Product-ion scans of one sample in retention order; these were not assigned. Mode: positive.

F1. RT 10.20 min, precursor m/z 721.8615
117.1000 <2>; 175.1458 <2>; 321.2137 <1>; 359.2374 <2>; 408.7847 <2>; 417.2878 <2>; 419.2871 <1>; 424.2980 <1>; 431.2975 <1>; 432.2936 <2>; 446.8128 <2>; 447.3138 <2>; 452.3145 <2>; 453.3157 <2>; 463.3098 <2>; 467.3377 <2>; 482.3394 <2>; 511.8596 <2>; 539.3740 <1>; 546.3932 <2>; 658.1496 <2>; 672.8276 <2>; 673.1600 <4>; 673.4951 <5>; 673.8323 <4>; 674.1823 <2>; 686.4858 <1>; 695.4974 <2>; 702.8373 <2>; 718.8582 <2>; 719.1929 <2>; 719.5228 <3>; 721.8618 <100>

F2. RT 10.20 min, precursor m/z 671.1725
117.0984 <53>; 157.1316 <47>; 175.1449 <41>; 313.2142 <42>; 371.2646 <46>; 380.2692 <59>; 389.2735 <69>; 405.2718 <45>; 409.2926 <61>; 409.7981 <37>; 417.2851 <49>; 417.7926 <37>; 419.2822 <46>; 429.3086 <38>; 447.3201 <100>; 463.3181 <54>; 467.3371 <41>; 475.3358 <65>; 504.3581 <67>; 504.8523 <40>; 505.3618 <71>; 521.3597 <45>; 533.3757 <39>; 562.4033 <44>; 563.4067 <41>; 621.4536 <55>; 637.4544 <41>; 667.8148 <44>; 668.1498 <53>; 668.4849 <46>

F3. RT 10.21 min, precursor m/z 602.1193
99.0875 <20>; 115.0852 <25>; 117.0994 <42>; 175.1443 <27>; 186.1379 <20>; 197.1275 <28>; 233.1921 <20>; 313.2186 <59>; 331.2347 <22>; 342.2373 <24>; 351.2455 <65>; 351.7468 <23>; 371.2628 <29>; 372.2610 <23>; 380.2676 <68>; 380.7712 <20>; 387.2603 <22>; 389.2745 <94>; 390.2786 <38>; 409.2902 <100>; 409.7909 <22>; 429.3034 <28>; 438.3125 <84>; 438.8145 <52>; 447.3167 <99>; 448.3266 <27>; 466.3350 <22>; 467.3338 <42>; 467.8343 <39>; 496.3608 <68>; 496.8611 <24>; 503.3483 <34>; 505.3645 <39>; 524.8673 <27>; 545.8998 <32>; 563.4108 <44>

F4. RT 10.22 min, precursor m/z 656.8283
115.0830 <48>; 117.0980 <89>; 233.1930 <53>; 313.2180 <43>; 366.2487 <43>; 380.7688 <51>; 389.2722 <73>; 409.2894 <68>; 419.2891 <81>; 424.2968 <65>; 433.2972 <46>; 438.3058 <55>; 447.3184 <100>; 453.3161 <95>; 467.3345 <70>; 477.3274 <64>; 482.3411 <54>; 496.3478 <77>; 505.3650 <82>; 511.3640 <85>; 535.3732 <45>; 540.3801 <53>; 540.8958 <49>; 563.4073 <77>; 594.4355 <41>; 621.4527 <53>; 651.4677 <63>

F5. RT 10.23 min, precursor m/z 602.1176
117.0996 <68>; 157.1115 <23>; 175.1440 <27>; 186.1360 <26>; 233.1876 <35>; 255.1735 <29>; 313.2169 <26>; 322.2217 <32>; 331.2274 <39>; 333.2107 <20>; 342.2332 <32>; 351.2449 <26>; 371.2555 <33>; 380.2665 <69>; 388.2526 <21>; 389.2719 <100>; 389.3206 <18>; 400.7861 <20>; 409.2919 <38>; 409.7969 <24>; 429.3169 <34>; 437.3054 <20>; 437.7972 <18>; 438.3128 <87>; 438.8142 <37>; 447.3148 <50>; 448.3217 <23>; 458.3306 <28>; 467.3316 <54>; 467.8347 <43>; 496.3536 <24>; 503.3463 <29>; 505.3665 <50>; 525.3862 <26>; 554.3991 <18>; 563.4022 <45>

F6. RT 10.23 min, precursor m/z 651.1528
117.1005 <44>; 175.1438 <35>; 186.1361 <43>; 233.1875 <41>; 328.2289 <34>; 351.2488 <39>; 357.2447 <32>; 361.2386 <83>; 371.2607 <32>; 380.2624 <76>; 389.2744 <100>; 395.2728 <95>; 395.7729 <44>; 402.2807 <50>; 409.2941 <49>; 409.7924 <43>; 419.2872 <49>; 420.2889 <37>; 424.2950 <54>; 431.2998 <32>; 433.3007 <41>; 438.3164 <67>; 438.8144 <38>; 447.3177 <69>; 453.3177 <78>; 467.3372 <42>; 482.3458 <85>; 482.8486 <46>; 496.3588 <45>; 505.3593 <39>; 511.3596 <52>; 563.4090 <43>; 569.4042 <34>; 593.4129 <35>; 609.4319 <32>; 649.4602 <72>

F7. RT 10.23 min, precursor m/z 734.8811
115.0851 <32>; 117.0993 <22>; 157.1116 <20>; 300.1918 <20>; 367.2355 <26>; 367.7405 <21>; 389.2740 <39>; 396.2649 <19>; 402.2808 <19>; 409.2845 <19>; 425.2860 <29>; 432.3016 <19>; 433.3027 <17>; 447.3172 <43>; 454.3116 <22>; 467.3274 <19>; 468.3302 <17>; 496.3596 <18>; 512.8557 <17>; 547.3903 <17>; 555.3865 <18>; 563.4067 <21>; 621.4547 <23>; 622.4550 <19>; 653.4488 <17>; 679.4971 <21>; 711.4843 <21>; 731.1855 <100>; 731.5223 <44>; 731.8566 <45>; 732.1915 <22>; 732.5233 <45>

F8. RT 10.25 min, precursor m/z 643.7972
99.0880 <2>; 108.0916 <1>; 117.0989 <3>; 157.1307 <1>; 175.1397 <2>; 186.1377 <2>; 197.1231 <1>; 313.2121 <3>; 313.7191 <1>; 344.2374 <1>; 351.2374 <2>; 373.2501 <2>; 375.2518 <1>; 380.2629 <2>; 389.2670 <3>; 409.2825 <2>; 433.2977 <2>; 438.3115 <1>; 447.3101 <3>; 460.3183 <2>; 489.3373 <2>; 503.3412 <1>; 505.3604 <1>; 563.4033 <2>; 607.4296 <2>; 621.4451 <2>; 627.6929 <1>; 643.7963 <100>

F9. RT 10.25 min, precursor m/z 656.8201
117.0993 <43>; 157.1110 <44>; 366.2419 <44>; 389.2668 <100>; 395.2689 <83>; 395.7718 <57>; 402.7713 <46>; 409.2843 <53>; 417.2747 <42>; 419.2816 <45>; 424.2934 <91>; 424.7923 <41>; 438.3070 <69>; 447.3118 <98>; 453.8095 <48>; 467.3286 <58>; 477.3225 <45>; 482.3377 <46>; 496.3363 <47>; 505.3564 <66>; 549.3890 <74>; 563.3979 <85>; 593.4077 <48>; 609.4338 <41>; 621.4444 <71>; 653.4578 <41>

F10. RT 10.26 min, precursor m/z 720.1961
151.0945 <42>; 197.1254 <31>; 319.1869 <30>; 351.2336 <40>; 380.7639 <39>; 389.2701 <73>; 395.2656 <33>; 403.2709 <36>; 432.2890 <29>; 432.7920 <42>; 439.8024 <43>; 447.3137 <100>; 467.3229 <41>; 468.8133 <42>; 482.3394 <35>; 490.8355 <34>; 505.3582 <39>; 519.3542 <48>; 548.3731 <30>; 562.3889 <33>; 563.3991 <54>; 577.8996 <33>; 621.4445 <33>; 673.1399 <51>; 673.8245 <37>; 679.4884 <40>; 716.5040 <76>; 716.8358 <88>; 717.1744 <85>; 717.5120 <33>

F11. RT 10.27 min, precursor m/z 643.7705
117.0944 <1>; 215.1588 <1>; 313.2034 <1>; 317.1972 <1>; 331.2106 <2>; 344.2174 <1>; 373.2385 <2>; 375.2350 <3>; 389.2537 <4>; 402.2587 <1>; 431.2806 <1>; 433.2757 <2>; 438.2841 <2>; 447.2949 <2>; 460.3034 <1>; 467.8085 <1>; 488.3257 <1>; 489.3157 <2>; 491.3173 <1>; 503.3161 <2>; 505.3374 <1>; 549.3648 <1>; 563.3786 <1>; 564.3812 <1>; 607.4073 <1>; 608.4163 <1>; 621.4199 <2>; 641.9244 <1>; 642.1756 <1>; 643.7706 <100>

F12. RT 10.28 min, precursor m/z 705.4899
175.1362 <40>; 233.1803 <39>; 331.2127 <40>; 389.2545 <54>; 391.2305 <36>; 409.2661 <53>; 410.2561 <47>; 410.7534 <34>; 439.2809 <34>; 447.2971 <47>; 453.2938 <60>; 467.8108 <40>; 468.3015 <35>; 468.8038 <39>; 475.8018 <38>; 491.3169 <35>; 497.3304 <46>; 505.3338 <51>; 511.3366 <38>; 563.3750 <51>; 621.4139 <44>; 651.4231 <33>; 658.1040 <46>; 658.4447 <100>; 658.7730 <52>; 679.4596 <36>; 701.7931 <35>; 702.1353 <53>; 702.4742 <71>

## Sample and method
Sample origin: Mus musculus
Mass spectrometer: maXis
Study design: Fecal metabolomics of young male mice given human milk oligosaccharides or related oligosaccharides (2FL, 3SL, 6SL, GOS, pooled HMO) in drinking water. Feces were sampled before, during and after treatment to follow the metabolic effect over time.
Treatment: drinking water only (control)
Material: feces
Method: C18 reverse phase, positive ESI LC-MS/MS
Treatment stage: Post-treatment
Time: day after treatment: d8
